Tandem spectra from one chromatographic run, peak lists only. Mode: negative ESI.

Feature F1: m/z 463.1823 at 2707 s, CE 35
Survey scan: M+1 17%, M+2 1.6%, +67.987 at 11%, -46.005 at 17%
149.0334: 8, 160.9717: 5, 174.9571: 10
191.1030: 7, 193.0464: 100, 235.0937: 49
293.1807: 6, 300.0577: 11, 301.1644: 39
331.1918: 26, 337.1351: 32, 342.1592: 7
403.2202: 11, 445.2826: 15

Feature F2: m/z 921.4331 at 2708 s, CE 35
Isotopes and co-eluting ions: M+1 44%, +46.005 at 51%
431.2563: 100, 485.3105: 37, 605.1508: 41
673.5020: 43, 725.4194: 74, 758.3925: 44
801.3614: 54, 807.3675: 65, 831.2706: 31
833.8927: 32, 861.3760: 92, 875.3512: 29
877.3978: 38, 903.3737: 91

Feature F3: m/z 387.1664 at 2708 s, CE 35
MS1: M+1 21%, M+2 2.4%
181.1631: 63, 225.1138: 100, 327.1627: 6
345.2480: 3

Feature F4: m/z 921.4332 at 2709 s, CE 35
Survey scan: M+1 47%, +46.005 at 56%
373.6797: 33, 509.0493: 22, 574.3972: 39
583.4366: 100, 662.9424: 23, 741.4161: 41
743.8728: 38, 745.4465: 72, 759.1303: 99
773.1544: 93, 789.3317: 25, 876.8018: 37
877.5115: 81, 903.2167: 49

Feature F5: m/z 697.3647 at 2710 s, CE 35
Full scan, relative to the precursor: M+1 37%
359.3305: 19, 503.4769: 8, 520.4466: 9
521.3789: 60, 561.3344: 7, 575.3568: 16
617.3214: 7, 635.3934: 6, 637.4151: 11
649.3728: 11, 661.4005: 8, 667.2078: 13
678.5309: 40, 679.3585: 100

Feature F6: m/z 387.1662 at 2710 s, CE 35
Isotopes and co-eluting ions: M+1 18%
181.1722: 62, 225.1520: 100, 315.2798: 3
327.1014: 7, 345.0780: 2, 369.2465: 4

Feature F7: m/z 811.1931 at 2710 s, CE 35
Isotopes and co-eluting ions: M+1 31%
635.2057: 3, 767.5216: 14, 768.2232: 100

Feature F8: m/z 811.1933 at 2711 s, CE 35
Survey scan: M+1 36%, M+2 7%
635.4174: 2, 768.1607: 100

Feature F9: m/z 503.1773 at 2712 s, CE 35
161.0214: 8, 209.1431: 2, 233.0437: 2
293.2036: 2, 371.2707: 100, 457.1297: 17

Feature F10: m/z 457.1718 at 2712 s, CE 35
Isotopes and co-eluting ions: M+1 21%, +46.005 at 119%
130.9704: 2, 148.9026: 6, 160.9984: 3
190.9733: 8, 233.0970: 35, 293.1292: 100

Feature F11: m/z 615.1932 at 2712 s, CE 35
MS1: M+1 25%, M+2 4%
285.1644: 3, 373.2451: 5, 374.2366: 6
399.1625: 16, 400.2416: 17, 417.2359: 6
418.2679: 7, 541.2531: 24, 542.2228: 100
553.2879: 9, 554.2801: 52, 571.2578: 7
572.2747: 49, 598.1816: 12

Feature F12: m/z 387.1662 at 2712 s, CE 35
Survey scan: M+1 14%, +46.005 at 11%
181.0442: 55, 183.0533: 3, 225.1238: 100
327.2571: 6, 345.1353: 6, 369.2697: 4

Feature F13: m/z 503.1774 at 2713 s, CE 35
161.0231: 7, 209.2255: 2, 233.1449: 2
371.2247: 100, 457.2220: 17

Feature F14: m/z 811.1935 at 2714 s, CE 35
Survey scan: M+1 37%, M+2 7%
649.3004: 2, 768.1439: 100

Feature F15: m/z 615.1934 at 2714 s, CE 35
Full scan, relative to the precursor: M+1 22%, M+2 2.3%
285.2604: 3, 373.1064: 8, 374.2673: 7
399.1576: 16, 400.2260: 18, 417.1385: 8
418.2538: 9, 541.1901: 34, 542.2245: 100
553.2184: 11, 554.3516: 55, 571.3882: 15
572.2200: 47, 598.2160: 12

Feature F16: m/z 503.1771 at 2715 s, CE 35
160.9073: 7, 209.2075: 3, 233.2036: 2
371.1976: 100, 457.1782: 9

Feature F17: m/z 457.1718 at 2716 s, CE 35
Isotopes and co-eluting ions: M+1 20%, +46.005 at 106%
149.0104: 4, 160.9757: 3, 191.1380: 6
233.1115: 21, 293.0552: 100, 413.3867: 6
439.0777: 4

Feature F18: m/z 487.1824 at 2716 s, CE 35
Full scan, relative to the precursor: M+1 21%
156.9689: 12, 175.0499: 25, 178.8206: 7
307.2931: 9, 325.1008: 6, 337.1311: 6
355.1579: 10, 369.2537: 9, 407.2658: 8
425.2492: 15, 427.1978: 49, 443.3004: 9
451.1371: 7, 469.2553: 100

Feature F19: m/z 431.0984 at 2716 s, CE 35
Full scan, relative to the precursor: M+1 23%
269.0905: 100, 311.1895: 3

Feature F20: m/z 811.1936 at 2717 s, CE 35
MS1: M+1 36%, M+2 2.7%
767.1481: 100

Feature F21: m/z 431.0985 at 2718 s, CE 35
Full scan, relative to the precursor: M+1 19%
269.0461: 100, 311.0476: 3

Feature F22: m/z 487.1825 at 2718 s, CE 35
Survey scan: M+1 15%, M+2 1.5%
157.0377: 16, 173.0659: 7, 174.9871: 24
179.0855: 4, 193.2186: 5, 215.2211: 4
369.2477: 9, 407.0520: 5, 425.2023: 14
427.3047: 61, 443.3132: 4, 451.2435: 8
468.1752: 7, 469.2580: 100

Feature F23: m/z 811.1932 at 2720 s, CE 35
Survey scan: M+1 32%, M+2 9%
767.1533: 100

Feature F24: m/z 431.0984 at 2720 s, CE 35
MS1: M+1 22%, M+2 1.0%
269.0577: 100, 311.0499: 3

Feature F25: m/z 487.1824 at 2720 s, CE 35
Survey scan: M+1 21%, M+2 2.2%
156.9472: 9, 173.0222: 7, 175.0381: 36
193.1782: 10, 355.2183: 6, 369.1279: 6
407.2177: 7, 425.3796: 11, 426.7516: 9
427.3817: 42, 443.2485: 4, 451.2736: 6
453.2008: 4, 469.2959: 100

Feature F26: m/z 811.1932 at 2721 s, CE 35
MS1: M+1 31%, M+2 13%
767.1203: 100

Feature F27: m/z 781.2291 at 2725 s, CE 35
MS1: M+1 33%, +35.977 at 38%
332.2233: 3, 533.2335: 3, 736.3571: 36
737.2442: 100

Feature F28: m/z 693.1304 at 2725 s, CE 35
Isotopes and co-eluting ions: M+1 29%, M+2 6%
269.1291: 2, 633.2075: 3, 643.3647: 2
649.1860: 100, 661.1094: 5, 675.3511: 4

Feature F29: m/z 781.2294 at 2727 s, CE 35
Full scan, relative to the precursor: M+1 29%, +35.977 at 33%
332.1533: 4, 533.2222: 2, 536.0400: 3
736.5359: 19, 737.2220: 100

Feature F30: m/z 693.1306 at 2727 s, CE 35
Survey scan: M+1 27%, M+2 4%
649.1231: 100, 661.2751: 2, 675.1814: 3

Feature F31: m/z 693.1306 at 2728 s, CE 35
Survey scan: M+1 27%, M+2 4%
517.4265: 9, 518.3033: 7, 601.0769: 10
617.2654: 7, 633.2023: 48, 634.0875: 5
643.1379: 39, 644.1843: 8, 649.7086: 5
650.3112: 8, 657.0391: 4, 661.2300: 61
675.1669: 100, 676.2711: 13

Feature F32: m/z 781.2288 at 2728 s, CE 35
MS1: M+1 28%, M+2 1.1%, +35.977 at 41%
332.0379: 2, 533.2443: 2, 736.2895: 25
737.1944: 100

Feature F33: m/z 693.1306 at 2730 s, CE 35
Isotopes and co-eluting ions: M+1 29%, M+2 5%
517.3377: 17, 573.3796: 4, 583.2276: 4
601.2216: 8, 615.2980: 9, 617.3001: 4
633.3095: 47, 643.2788: 24, 649.4006: 11
650.2143: 14, 657.3016: 5, 661.2272: 54
675.3428: 100, 676.2574: 12

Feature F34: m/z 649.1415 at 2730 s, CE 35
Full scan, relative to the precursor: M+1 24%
269.0308: 100

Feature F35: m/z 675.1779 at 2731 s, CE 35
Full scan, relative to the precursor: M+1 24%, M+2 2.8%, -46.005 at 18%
381.3358: 18, 399.2511: 21, 497.3414: 32
498.3916: 100, 499.2993: 40, 513.1739: 25
585.2182: 32, 599.1424: 26, 615.2465: 69
643.1783: 35, 643.7958: 18, 647.4220: 21
656.3895: 60, 657.3071: 41

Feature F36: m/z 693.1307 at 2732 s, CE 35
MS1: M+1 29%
517.2909: 26, 518.3530: 4, 601.3416: 5
615.1607: 7, 617.4415: 3, 632.7278: 3
633.3589: 32, 634.4259: 3, 643.3333: 26
650.2385: 11, 661.1884: 51, 662.3281: 4
675.2644: 100, 676.2689: 12

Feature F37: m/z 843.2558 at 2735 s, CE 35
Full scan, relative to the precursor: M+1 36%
367.2351: 21, 410.9471: 9, 433.0479: 11
505.4002: 9, 665.4909: 28, 666.4670: 11
667.4404: 26, 681.3387: 12, 783.5875: 9
798.3069: 24, 799.2517: 71, 813.4828: 12
824.5632: 39, 825.4024: 100

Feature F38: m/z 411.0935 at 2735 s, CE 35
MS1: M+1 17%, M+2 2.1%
282.9808: 13, 323.3685: 5, 367.0522: 100
382.1945: 5, 393.1167: 10, 396.2533: 14

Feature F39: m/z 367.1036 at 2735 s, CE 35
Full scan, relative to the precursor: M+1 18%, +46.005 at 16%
116.9921: 4, 118.9778: 100, 163.0344: 74

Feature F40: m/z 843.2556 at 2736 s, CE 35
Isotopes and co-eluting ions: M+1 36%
367.2555: 8, 410.9552: 16, 487.2774: 8
501.0880: 7, 505.3884: 7, 664.4016: 10
665.5484: 23, 667.3041: 47, 681.4520: 14
799.2426: 27, 807.4438: 6, 813.4059: 9
824.4559: 32, 825.2806: 100

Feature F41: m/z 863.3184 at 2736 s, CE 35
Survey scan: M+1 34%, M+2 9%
327.0325: 14, 345.1851: 17, 387.0950: 100
387.7127: 3, 477.1816: 8, 638.8745: 5
686.3706: 4, 687.4482: 4, 700.9922: 4
801.5237: 5, 819.0416: 17, 833.3408: 4
844.5673: 7, 845.3945: 15

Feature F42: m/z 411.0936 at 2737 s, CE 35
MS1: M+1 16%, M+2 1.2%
267.0447: 8, 325.1514: 3, 367.1220: 100

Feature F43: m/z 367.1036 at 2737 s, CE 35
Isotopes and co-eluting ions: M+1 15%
117.0649: 3, 118.9734: 100, 162.9723: 79

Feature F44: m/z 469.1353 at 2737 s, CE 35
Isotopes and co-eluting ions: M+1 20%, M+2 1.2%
163.0813: 7, 305.1191: 4, 325.0964: 100
367.0984: 21, 407.1462: 5

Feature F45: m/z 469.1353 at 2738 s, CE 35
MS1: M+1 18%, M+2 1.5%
161.0709: 2, 163.0733: 7, 305.1689: 5
325.1386: 100, 367.1670: 23, 407.1397: 5

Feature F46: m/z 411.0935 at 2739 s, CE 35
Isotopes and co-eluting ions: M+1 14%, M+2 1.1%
155.0854: 4, 249.0929: 4, 295.2973: 24
323.2449: 4, 327.2310: 2, 367.1414: 100
383.2354: 11, 397.1512: 9

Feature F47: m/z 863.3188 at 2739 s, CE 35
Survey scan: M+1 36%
399.1025: 22, 505.1484: 23, 518.9218: 22
525.4991: 31, 539.1942: 25, 656.6354: 26
687.1952: 19, 693.2180: 43, 701.3559: 19
731.1270: 28, 765.5146: 13, 801.8323: 66
803.9035: 54, 845.2622: 100

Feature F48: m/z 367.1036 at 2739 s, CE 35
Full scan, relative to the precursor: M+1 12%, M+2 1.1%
117.0341: 2, 119.0397: 100, 163.0676: 76

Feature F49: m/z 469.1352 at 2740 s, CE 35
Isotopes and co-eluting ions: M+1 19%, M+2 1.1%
160.9916: 2, 163.0334: 8, 305.2011: 5
325.1390: 100, 367.1045: 24, 407.1382: 5

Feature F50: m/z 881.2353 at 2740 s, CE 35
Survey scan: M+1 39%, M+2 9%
349.2255: 22, 373.1205: 9, 399.1002: 100
417.1682: 21, 473.0227: 9, 481.3328: 99
497.1870: 7, 685.3339: 7, 704.3572: 6
713.1878: 7, 749.3558: 68, 751.1000: 6
837.1378: 33, 863.5258: 33

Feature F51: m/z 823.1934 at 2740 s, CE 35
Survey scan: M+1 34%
353.8418: 27, 371.2311: 34, 517.1174: 11
618.1279: 17, 642.4751: 34, 646.4252: 100
647.4750: 31, 661.0157: 25, 661.6336: 55
700.7324: 30, 734.5407: 15, 760.6367: 19
779.1124: 29, 804.1798: 46

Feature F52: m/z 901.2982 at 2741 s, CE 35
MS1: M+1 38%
513.4296: 12, 521.4308: 12, 547.6366: 29
652.3853: 29, 665.5261: 22, 683.5022: 88
721.3638: 19, 737.5364: 17, 738.4485: 14
779.3698: 14, 841.4120: 22, 857.4805: 66
882.6796: 15, 883.6448: 100

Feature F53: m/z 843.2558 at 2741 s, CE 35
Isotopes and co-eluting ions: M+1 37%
505.5237: 5, 540.5637: 3, 566.5345: 5
649.2664: 8, 663.2415: 3, 665.5591: 23
666.5020: 4, 667.4562: 29, 668.5225: 6
763.6141: 8, 807.5309: 9, 813.0289: 4
825.4788: 100, 826.3720: 17

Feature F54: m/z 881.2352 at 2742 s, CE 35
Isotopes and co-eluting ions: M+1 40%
285.0443: 6, 349.1711: 12, 399.1794: 31
417.2219: 39, 479.4100: 8, 481.3497: 100
510.2427: 6, 573.4675: 24, 687.4422: 18
705.6234: 11, 749.3059: 79, 750.6993: 18
821.0373: 12, 863.3659: 47

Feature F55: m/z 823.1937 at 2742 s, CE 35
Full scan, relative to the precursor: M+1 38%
394.8972: 100, 541.0882: 64, 646.5334: 82
675.0307: 42, 763.5661: 42, 791.4881: 71

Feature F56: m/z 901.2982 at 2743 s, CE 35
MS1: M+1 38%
359.1635: 19, 515.3141: 8, 519.4520: 10
556.7758: 18, 607.3190: 30, 665.4287: 16
725.8907: 19, 755.7365: 8, 779.5243: 14
796.3112: 8, 821.9641: 18, 841.1409: 22
882.3869: 20, 883.4062: 100

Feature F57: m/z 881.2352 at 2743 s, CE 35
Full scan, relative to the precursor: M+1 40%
350.2857: 11, 400.0880: 61, 417.4454: 14
482.2974: 22, 750.4817: 21, 838.3220: 15
864.4353: 100

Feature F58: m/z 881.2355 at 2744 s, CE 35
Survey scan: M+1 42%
348.8027: 75, 399.2135: 13, 481.4231: 100
705.6108: 51, 795.4861: 50, 819.2446: 59

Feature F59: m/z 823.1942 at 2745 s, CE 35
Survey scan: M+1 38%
419.3934: 64, 459.5181: 27, 619.2753: 92
645.4638: 80, 804.3687: 100

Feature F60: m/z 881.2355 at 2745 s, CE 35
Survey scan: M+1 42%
349.4178: 54, 399.2247: 66, 400.1126: 70
481.2105: 79, 564.1955: 79, 663.5562: 100
720.4059: 67, 731.4831: 71, 864.4534: 100

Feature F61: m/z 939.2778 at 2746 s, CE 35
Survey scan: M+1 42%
763.3871: 100

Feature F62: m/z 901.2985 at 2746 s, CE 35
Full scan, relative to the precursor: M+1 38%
547.9938: 33, 623.2688: 33, 657.2259: 73
683.6202: 100, 703.3734: 34, 725.6848: 45
739.2106: 27, 755.1822: 43, 817.3653: 24
865.5301: 24, 883.3181: 98

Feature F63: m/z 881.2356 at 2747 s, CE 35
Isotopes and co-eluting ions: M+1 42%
499.9232: 100, 864.0751: 73

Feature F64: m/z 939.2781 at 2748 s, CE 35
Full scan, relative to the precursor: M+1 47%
878.4612: 100

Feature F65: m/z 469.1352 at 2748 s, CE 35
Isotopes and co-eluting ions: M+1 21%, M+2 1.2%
161.0693: 3, 163.0331: 9, 164.1095: 5
305.0532: 5, 306.2227: 4, 325.1651: 99
326.2251: 100, 367.0974: 20, 368.2007: 24
407.0492: 3, 408.2024: 8

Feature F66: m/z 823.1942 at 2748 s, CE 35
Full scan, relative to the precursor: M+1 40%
617.4525: 100, 646.5181: 36, 701.1990: 55
762.2133: 28, 792.5232: 79, 806.4970: 62

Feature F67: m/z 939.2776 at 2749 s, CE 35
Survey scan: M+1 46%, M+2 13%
382.2591: 100

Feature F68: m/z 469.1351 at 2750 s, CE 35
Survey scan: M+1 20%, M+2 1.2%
161.0003: 3, 163.0448: 7, 164.0499: 3
305.1546: 4, 306.1199: 4, 325.0974: 56
326.0852: 100, 367.0655: 9, 368.1786: 26
408.2174: 7

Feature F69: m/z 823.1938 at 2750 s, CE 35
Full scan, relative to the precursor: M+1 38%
644.6032: 41, 743.6789: 18, 787.2288: 100
805.7093: 48

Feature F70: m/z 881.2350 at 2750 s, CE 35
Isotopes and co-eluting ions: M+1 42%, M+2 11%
471.1891: 32, 483.4682: 45, 515.2942: 95
616.0706: 70, 617.3793: 41, 619.3771: 58
707.3066: 43, 754.6796: 90, 775.2621: 47
823.5169: 39, 865.1697: 100

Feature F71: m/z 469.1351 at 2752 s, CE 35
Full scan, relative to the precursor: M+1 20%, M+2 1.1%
160.9882: 2, 163.0681: 7, 305.1965: 5
325.1260: 100, 326.1471: 32, 367.0732: 21
368.2165: 8, 407.1451: 5, 408.2060: 2

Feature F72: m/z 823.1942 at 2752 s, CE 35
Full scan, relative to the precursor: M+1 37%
335.4162: 87, 762.5433: 47, 787.2365: 60
792.4816: 51, 804.7380: 82, 805.4142: 100

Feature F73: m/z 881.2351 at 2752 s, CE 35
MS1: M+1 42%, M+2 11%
400.2841: 13, 438.7068: 14, 551.6150: 35
705.4721: 15, 707.0586: 55, 749.2971: 32
761.5076: 26, 774.9145: 25, 793.1793: 36
820.9584: 21, 829.3130: 32, 847.6770: 12
853.1754: 15, 865.3737: 100

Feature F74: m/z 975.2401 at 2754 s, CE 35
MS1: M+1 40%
367.2672: 14, 410.8353: 4, 562.7441: 3
619.6431: 8, 667.3992: 17, 751.4628: 6
797.4219: 6, 799.7371: 19, 843.2759: 41
869.5208: 20, 895.1867: 5, 939.2181: 4
957.3386: 100

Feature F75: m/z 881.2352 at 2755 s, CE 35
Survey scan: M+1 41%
465.3077: 22, 629.2271: 24, 665.6160: 21
689.2898: 23, 721.3005: 21, 787.3980: 28
835.2202: 22, 839.5358: 84, 853.2505: 26
865.5957: 100

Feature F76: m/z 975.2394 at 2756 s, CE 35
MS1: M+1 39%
335.3204: 8, 367.1689: 34, 410.9482: 11
505.4207: 7, 633.5067: 13, 637.7309: 22
651.6588: 10, 667.5761: 7, 797.8643: 23
799.3046: 100, 914.9357: 16, 930.5157: 10
956.8975: 58, 957.5203: 70

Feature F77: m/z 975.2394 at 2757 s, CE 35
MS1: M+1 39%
367.1097: 21, 411.0846: 23, 660.0814: 17
668.2047: 20, 795.0159: 13, 799.4066: 98
800.8350: 17, 931.9573: 10, 957.4897: 100
958.3690: 57

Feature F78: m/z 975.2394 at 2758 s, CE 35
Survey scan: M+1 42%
337.0803: 16, 366.7239: 12, 367.4044: 24
411.0857: 26, 485.3646: 25, 664.3187: 12
799.4323: 100, 843.7216: 19, 876.3867: 22
894.3434: 9, 939.6968: 5, 956.3140: 6
956.9929: 13, 957.7292: 48

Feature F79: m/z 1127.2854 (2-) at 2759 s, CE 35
563.2371: 100

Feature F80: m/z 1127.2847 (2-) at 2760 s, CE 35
431.1926: 6, 563.1552: 100

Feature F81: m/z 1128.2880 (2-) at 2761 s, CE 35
563.1619: 97, 564.3845: 100

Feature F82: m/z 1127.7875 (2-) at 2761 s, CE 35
563.1849: 100

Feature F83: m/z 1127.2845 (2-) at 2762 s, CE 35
563.2389: 100, 815.5289: 7, 833.1958: 5
1007.0647: 4

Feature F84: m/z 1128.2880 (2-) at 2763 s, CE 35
431.8733: 10, 563.2164: 100, 564.1299: 60
990.6581: 9, 1109.1097: 11

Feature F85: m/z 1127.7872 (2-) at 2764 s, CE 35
563.2367: 100

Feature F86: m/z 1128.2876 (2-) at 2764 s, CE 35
444.5596: 19, 546.3319: 5, 563.2034: 100
564.2565: 50, 834.3047: 23

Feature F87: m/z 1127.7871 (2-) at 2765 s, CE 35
563.1532: 100

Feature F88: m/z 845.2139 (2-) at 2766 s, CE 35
488.5577: 7, 505.0138: 7, 506.4675: 7
507.5228: 35, 665.3868: 14, 667.2082: 19
668.4533: 39, 669.5217: 36, 683.2602: 7
765.4413: 15, 783.4059: 13, 815.2907: 8
826.4167: 96, 827.4195: 100

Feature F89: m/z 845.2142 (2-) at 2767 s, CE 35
506.1953: 4, 507.4091: 16, 647.5027: 4
651.5882: 5, 665.5795: 8, 668.4827: 23
669.5339: 18, 765.6353: 4, 782.0255: 3
785.5064: 8, 808.3027: 4, 809.3079: 5
826.3823: 60, 827.4825: 100

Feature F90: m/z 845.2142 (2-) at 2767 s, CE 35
507.4415: 22, 651.4285: 4, 665.5012: 10
667.6251: 5, 669.4250: 34, 670.3901: 5
683.3439: 5, 766.5782: 5, 783.1813: 2
785.5721: 13, 809.4520: 11, 815.4944: 4
827.4897: 100, 828.5291: 9

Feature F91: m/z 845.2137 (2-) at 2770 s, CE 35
345.4128: 8, 507.3233: 27, 613.6115: 4
665.2647: 7, 666.5079: 5, 667.8767: 4
668.5113: 18, 669.4709: 13, 708.4440: 3
783.3419: 4, 785.6088: 4, 825.7798: 7
826.3851: 84, 827.3728: 100

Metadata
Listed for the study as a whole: Petroselinum crispum, blank sample
Acquired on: LTQ-FT (Thermo Fisher Scientific)
Run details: tissue: shoot; organism: Petroselinum crispum; cultivar: Paramount; treatment: greenhouse grown, 34S labeled
Title: LC-MS analysis of parsley
